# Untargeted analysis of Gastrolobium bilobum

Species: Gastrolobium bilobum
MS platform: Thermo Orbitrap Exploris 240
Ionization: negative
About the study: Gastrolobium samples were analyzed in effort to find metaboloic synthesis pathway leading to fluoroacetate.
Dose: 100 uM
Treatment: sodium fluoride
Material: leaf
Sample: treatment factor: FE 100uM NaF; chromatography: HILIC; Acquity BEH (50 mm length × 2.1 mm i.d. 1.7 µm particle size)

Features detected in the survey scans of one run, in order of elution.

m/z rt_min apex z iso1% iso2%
313.114 2.10 4.4e5 1 14 -
405.101 2.10 2.1e5 - - -
479.162 2.10 1.0e5 - - -
351.088 2.10 9.7e4 - - -
197.963 2.10 9.3e4 - - -
523.188 2.10 6.9e4 - - -
419.141 2.10 6.3e4 - - -
449.152 2.10 5.9e4 - - -
349.075 2.10 1.6e5 - - -
459.183 2.10 1.2e5 - - -
493.178 2.10 5.7e4 - - -
363.091 2.10 5.6e4 - - -
225.062 2.10 2.9e5 - - -
68.996 2.10 1.1e5 - - -
203.104 2.10 1.1e5 - - -
349.024 2.10 7.7e4 - - -
215.033 2.10 7.6e4 - - -
213.049 2.11 5.2e5 1 15 -
281.037 2.11 2.0e5 - - -
381.101 2.11 9.0e4 - - -
210.983 2.11 6.7e4 - - -
118.051 2.11 5.8e4 - - -
135.030 2.11 2.7e5 - - -
331.995 2.11 2.0e5 - - -
273.979 2.11 1.1e5 - - -
285.990 2.11 1.1e5 - - -
182.978 2.11 8.7e4 - - -
127.051 2.11 7.3e4 - - -
136.863 2.11 1.2e5 - - -
318.081 2.11 1.0e5 - - -
313.031 2.11 9.7e4 - - -
189.013 2.11 8.1e4 - - -
68.996 2.12 9.6e4 - - -
240.010 2.12 8.4e4 - - -
290.969 2.12 6.9e4 - - -
288.954 2.12 6.1e4 - - -
57.983 2.12 5.4e4 - - -
331.984 2.12 5.5e5 1 20 -
172.023 2.12 2.4e5 - - -
231.060 2.12 1.7e5 - - -
311.022 2.12 1.6e5 - - -
203.937 2.12 1.5e5 - - -
327.093 2.12 1.3e5 - - -
248.922 2.12 1.0e5 - - -
355.124 2.12 7.9e4 - - -
408.881 2.12 6.8e4 - - -
116.929 2.12 5.8e4 - - -
401.130 2.12 4.4e5 1 12 -
237.062 2.12 3.7e5 - - -
357.104 2.12 3.2e5 - - -
341.109 2.12 2.5e5 - - -
185.947 2.12 2.3e5 - - -
236.078 2.12 2.1e5 - - -
371.120 2.12 2.0e5 - - -
302.072 2.12 1.4e5 - - -
437.107 2.12 1.4e5 - - -
179.002 2.12 1.1e5 - - -
325.078 2.12 9.8e4 - - -
142.945 2.12 9.2e4 - - -
421.099 2.12 6.2e5 - - -
243.035 2.12 4.4e5 - - -
173.009 2.12 2.0e5 - - -
186.934 2.12 1.9e5 - - -
413.116 2.12 1.5e5 - - -
441.071 2.12 1.1e5 - - -
129.936 2.12 9.2e4 - - -
79.956 2.12 6.3e4 - - -
188.942 2.12 3.7e5 - - -
421.087 2.12 2.7e5 - - -
355.111 2.12 2.0e5 - - -
267.953 2.12 1.8e5 - - -
325.100 2.12 9.5e4 - - -
100.934 2.12 8.6e4 - - -
57.983 2.12 6.8e4 - - -
386.125 2.13 8.5e4 - - -
527.156 2.13 6.1e5 1 14 -
249.942 2.13 2.3e5 - - -
339.037 2.13 1.6e5 - - -
175.942 2.13 1.5e5 - - -
157.931 2.13 1.4e5 - - -
315.975 2.13 1.2e5 - - -
227.059 2.13 1.2e5 - - -
89.036 2.13 4.6e5 - - -
367.075 2.13 4.4e5 - - -
309.069 2.13 1.4e5 - - -
385.085 2.13 1.1e5 - - -
189.940 2.13 1.1e5 - - -
291.070 2.13 1.1e5 - - -
141.936 2.13 1.0e5 - - -
72.009 2.13 7.9e4 - - -
311.085 2.13 7.4e4 - - -
207.033 2.13 6.4e4 - - -
385.121 2.13 4.5e5 - - -
238.043 2.13 4.2e5 - - -
341.095 2.13 2.4e5 - - -
289.040 2.13 2.3e5 - - -
274.973 2.13 2.2e5 - - -
176.044 2.13 2.1e5 - - -
115.015 2.13 1.2e5 - - -
359.043 2.13 6.9e4 - - -
549.139 2.14 3.2e5 1 23 -
158.021 2.14 1.9e5 - - -
234.935 2.14 8.8e4 - - -
207.051 2.14 7.9e4 - - -
234.832 2.14 6.9e4 - - -
115.004 2.14 6.9e4 - - -
273.024 2.14 6.8e4 - - -
438.111 2.14 6.0e5 1 22 -
307.101 2.14 1.7e5 - - -
111.009 2.14 1.3e5 - - -
571.120 2.14 1.2e5 - - -
163.025 2.14 8.0e4 - - -
393.063 2.14 7.9e4 - - -
329.083 2.14 6.1e5 - - -
527.119 2.14 1.4e5 - - -
349.037 2.14 1.3e5 - - -
493.074 2.14 1.1e5 - - -
311.022 2.14 7.6e4 - - -
317.010 2.14 7.6e4 - - -
129.019 2.14 2.7e5 - - -
315.042 2.14 2.2e5 - - -
483.118 2.14 1.6e5 - - -
363.024 2.14 1.4e5 - - -
333.042 2.14 9.6e4 - - -
319.026 2.14 5.9e4 - - -
186.982 2.14 5.7e4 - - -
323.110 2.15 5.1e5 - - -
135.030 2.15 2.8e5 - - -
353.069 2.15 2.3e5 - - -
180.059 2.15 1.7e5 - - -
397.070 2.15 1.5e5 - - -
68.002 2.15 1.2e5 - - -
227.055 2.15 1.2e5 - - -
248.023 2.15 1.0e5 - - -
404.027 2.15 5.6e4 - - -
199.034 2.15 5.6e5 - - -
163.061 2.15 2.6e5 - - -
216.024 2.15 1.5e5 - - -
267.021 2.15 1.3e5 - - -
317.980 2.15 1.2e5 - - -
116.929 2.15 9.4e4 - - -
421.057 2.15 6.3e4 - - -
473.163 2.15 5.3e4 - - -
345.092 2.15 1.3e5 - - -
230.971 2.15 7.2e4 - - -
416.092 2.15 6.8e4 - - -
276.034 2.16 2.0e5 - - -
273.979 2.16 1.0e5 - - -
300.082 2.16 1.9e5 - - -
322.063 2.16 1.1e5 - - -
93.008 2.16 5.1e5 - - -
305.049 2.16 5.0e5 - - -
360.091 2.16 1.0e5 - - -
382.099 2.16 9.9e4 - - -
231.023 2.16 8.6e4 - - -
254.052 2.16 6.2e5 - - -
337.063 2.16 2.8e5 1 19 -
344.082 2.16 1.2e5 - - -
293.099 2.16 1.2e5 - - -
322.101 2.16 8.5e4 - - -
135.021 2.16 7.5e4 - - -
506.097 2.16 6.7e4 - - -
229.930 2.16 5.2e4 - - -
338.109 2.17 5.7e5 1 20 -
128.035 2.17 5.5e5 - - -
286.974 2.17 5.2e5 1 16 -
266.070 2.17 4.2e5 1 26 -
102.056 2.17 2.4e5 - - -
192.023 2.17 2.2e5 - - -
431.092 2.17 1.8e5 - - -
271.087 2.17 1.6e5 - - -
355.046 2.17 1.6e5 - - -
143.952 2.17 1.4e5 - - -
325.078 2.17 1.3e5 - - -
221.067 2.17 1.2e5 - - -
326.109 2.17 1.0e5 - - -
174.088 2.17 9.8e4 - - -
369.000 2.17 9.7e4 - - -
265.057 2.17 9.1e4 - - -
193.035 2.17 8.8e4 - - -
99.009 2.17 7.8e4 - - -
184.993 2.17 6.0e4 - - -
331.984 2.17 5.0e5 1 18 -
214.033 2.17 3.4e5 - - -
384.123 2.17 2.9e5 - - -
245.971 2.17 1.7e5 - - -
347.018 2.17 1.5e5 - - -
161.046 2.17 1.0e5 - - -
488.162 2.17 9.1e4 - - -
189.946 2.17 7.4e4 - - -
231.912 2.17 6.8e4 - - -
144.924 2.17 6.3e4 - - -
170.057 2.17 2.7e5 - - -
237.062 2.17 2.7e5 - - -
408.881 2.17 9.6e4 - - -
168.028 2.17 9.0e4 - - -
359.045 2.17 7.7e4 - - -
255.055 2.17 6.8e4 - - -
278.052 2.17 5.9e4 - - -
236.015 2.17 2.1e5 - - -
